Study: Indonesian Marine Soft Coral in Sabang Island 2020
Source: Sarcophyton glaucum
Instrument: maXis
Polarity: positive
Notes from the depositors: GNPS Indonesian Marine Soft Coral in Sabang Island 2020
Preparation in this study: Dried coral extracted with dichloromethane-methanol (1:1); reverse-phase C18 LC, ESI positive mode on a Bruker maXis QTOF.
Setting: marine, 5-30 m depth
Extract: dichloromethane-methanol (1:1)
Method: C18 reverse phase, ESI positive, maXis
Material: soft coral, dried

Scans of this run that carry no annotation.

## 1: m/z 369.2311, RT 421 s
369.2303, 100.0
367.2119, 10.0
327.2109, 8.2
188.8957, 8.8
135.0893, 7.9
133.0713, 12.7
124.0588, 8.1
119.0568, 14.1
107.0536, 20.5
95.0524, 12.8

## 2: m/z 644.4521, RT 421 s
644.4509, 61.6
520.5059, 95.7
518.4928, 41.6
503.4979, 41.3
502.4949, 100.0
500.4785, 43.1
325.2033, 46.1
280.2491, 48.0
264.2538, 81.8
262.2380, 35.2

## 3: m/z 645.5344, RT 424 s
521.5096, 50.9
520.5081, 100.0
518.4901, 48.7
503.5002, 34.3
502.4943, 90.1
500.4779, 37.5
341.1988, 29.0
327.2179, 23.2
280.2495, 36.9
264.2533, 83.0

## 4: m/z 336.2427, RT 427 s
336.2425, 55.2
225.1136, 14.2
224.1105, 100.0
195.0685, 6.7
152.0821, 2.8

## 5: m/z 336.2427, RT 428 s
336.2437, 43.0
225.1139, 10.8
224.1100, 100.0
195.0678, 8.8
165.0665, 2.2
152.0805, 2.6
150.0661, 3.4

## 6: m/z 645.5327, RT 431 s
521.5112, 51.6
520.5066, 100.0
519.4936, 22.3
518.4913, 43.1
503.4982, 37.0
502.4943, 81.7
500.4795, 41.8
280.2514, 44.4
264.2538, 83.9
262.2377, 24.3

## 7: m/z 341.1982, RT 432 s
341.1968, 100.0
339.1791, 29.5
225.1449, 17.1
211.0464, 21.7
193.0326, 19.3
164.9979, 25.5
161.0741, 25.2
148.0892, 19.8
122.9855, 17.8
119.0557, 19.0

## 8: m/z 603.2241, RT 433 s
603.2233, 100.0
544.2101, 13.5
543.2018, 12.6
529.2176, 19.0
528.2086, 30.8
527.2037, 76.5
501.2249, 17.7
500.2141, 31.7
499.2090, 58.6
498.2004, 64.1

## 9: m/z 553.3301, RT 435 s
553.3286, 80.7
319.1954, 49.1
223.1290, 39.1
211.1281, 100.0
197.1098, 48.6
196.1034, 39.6
169.0767, 57.4
157.0744, 47.0
133.0742, 52.7
121.0354, 63.5

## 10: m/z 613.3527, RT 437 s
613.3514, 8.5
611.4142, 100.0
554.3325, 7.5
553.3250, 23.0
235.1281, 8.3
225.1436, 7.6
223.1279, 7.6
171.0925, 13.7
149.0709, 7.3
121.0703, 7.5

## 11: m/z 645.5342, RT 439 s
521.5081, 40.0
520.5075, 91.4
518.4915, 35.8
503.4994, 50.4
502.4943, 100.0
500.4800, 39.0
280.2502, 40.8
265.2560, 26.5
264.2532, 78.3
262.2383, 39.6

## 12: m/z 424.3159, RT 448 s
424.3155, 100.0
422.3026, 2.4
422.2544, 1.7
409.2945, 3.9
367.1779, 2.3
361.3195, 4.5
360.3144, 13.4
220.1493, 3.2
150.0628, 2.0
136.0460, 8.5

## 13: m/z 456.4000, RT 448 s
456.3998, 100.0
454.2805, 2.4
398.3293, 1.9
397.3241, 13.7
313.2945, 2.1
295.2858, 3.6
144.0757, 9.2
109.0700, 2.7
85.9967, 2.7
84.9937, 56.9

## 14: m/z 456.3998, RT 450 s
456.4001, 100.0
398.3279, 5.9
397.3222, 22.2
313.2989, 1.7
295.2820, 5.0
144.0754, 8.8
97.0696, 4.1
95.0529, 2.6
85.9966, 4.5
84.9937, 77.7

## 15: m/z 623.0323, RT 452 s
623.0316, 100.0
558.0152, 21.3
541.0070, 9.2
540.0033, 76.0
477.9846, 28.6
475.9899, 16.3
455.9832, 13.7
415.9663, 11.3
413.9708, 9.4
393.9638, 16.0

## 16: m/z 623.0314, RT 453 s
623.0318, 100.0
558.0160, 30.5
541.0048, 8.8
540.0038, 78.5
477.9857, 30.8
475.9902, 17.7
455.9814, 17.0
415.9665, 9.9
413.9688, 11.5
393.9632, 19.8

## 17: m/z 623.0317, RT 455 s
623.0315, 100.0
558.0137, 23.6
541.0046, 8.6
540.0045, 78.5
477.9857, 25.3
475.9891, 15.9
455.9817, 15.6
415.9665, 9.3
413.9711, 9.9
393.9628, 16.0

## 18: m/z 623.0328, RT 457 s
623.0318, 100.0
558.0139, 25.1
541.0074, 9.4
540.0042, 79.9
477.9857, 32.5
475.9881, 15.7
455.9831, 18.5
415.9698, 9.0
413.9721, 13.2
393.9627, 18.4

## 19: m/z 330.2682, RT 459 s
330.2709, 49.6
288.2535, 48.2
271.2264, 53.9
161.1081, 47.6
159.0927, 58.3
147.0908, 68.5
135.0896, 52.2
121.0716, 48.2
107.0540, 100.0
93.0366, 71.4

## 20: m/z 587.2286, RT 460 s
587.2275, 100.0
544.2415, 5.0
543.2380, 13.6
527.2035, 10.1
513.2244, 6.5
512.2092, 5.5
511.2109, 19.0
484.2200, 7.1
483.2143, 13.4
455.2198, 6.6

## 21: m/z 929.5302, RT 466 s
929.5301, 100.0
926.7159, 2.1
731.5011, 2.8
680.3328, 2.3
679.3297, 4.1
653.3158, 8.2
566.5464, 7.0
368.0401, 2.6
337.1686, 2.9
184.0519, 5.1

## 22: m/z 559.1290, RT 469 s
559.1290, 100.0
557.3477, 2.3
556.3492, 4.3
457.2914, 1.5
357.0575, 2.4
343.1836, 1.5
301.0469, 1.6
217.1026, 1.2
177.0713, 1.2
121.0772, 1.4

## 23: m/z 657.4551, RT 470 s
657.4524, 100.0
655.3976, 30.4
654.5658, 15.6
534.5177, 14.5
357.1961, 14.6
355.2166, 21.3
355.1789, 16.5
343.2122, 12.9
341.1997, 64.8
339.1849, 22.2

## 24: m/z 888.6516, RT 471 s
888.6516, 100.0
870.6405, 8.7
701.6100, 10.2
520.5054, 21.5
511.3913, 10.5
510.3873, 31.4
502.4897, 11.7
482.3562, 27.1
184.0529, 32.8
104.0751, 32.5

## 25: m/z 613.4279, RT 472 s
613.4281, 100.0
611.4141, 6.8
555.3361, 6.0
327.3279, 6.2
283.2479, 6.3
282.2664, 6.6
269.0896, 13.7
181.0758, 6.4
161.1064, 7.1
145.0742, 7.9

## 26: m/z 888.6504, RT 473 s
888.6501, 100.0
870.6425, 9.9
701.6069, 13.6
521.5142, 10.8
520.5078, 36.3
510.3856, 24.5
502.4938, 12.3
482.3579, 24.1
184.0513, 43.6
104.0748, 41.7

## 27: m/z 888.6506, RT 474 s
888.6487, 100.0
702.6192, 10.6
701.6055, 13.0
521.5102, 12.8
520.5051, 29.1
510.3882, 25.4
502.4987, 13.0
482.3569, 32.0
184.0515, 37.1
104.0749, 37.9

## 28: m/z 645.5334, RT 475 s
522.5206, 65.1
521.5104, 31.5
520.5042, 77.3
518.4915, 66.7
503.5016, 41.1
502.4947, 100.0
500.4786, 52.5
280.2494, 50.1
264.2540, 63.8
262.2369, 34.8

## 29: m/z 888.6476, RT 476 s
888.6481, 100.0
870.6451, 10.2
701.6085, 13.1
521.5068, 11.9
520.5069, 28.6
511.3906, 9.0
510.3852, 25.4
482.3548, 27.6
184.0525, 28.5
104.0750, 41.0

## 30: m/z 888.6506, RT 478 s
888.6512, 100.0
701.6085, 12.0
521.5103, 15.2
520.5052, 22.2
510.3906, 21.1
502.4951, 12.1
482.3551, 20.5
368.0435, 13.6
184.0504, 19.2
104.0755, 47.9
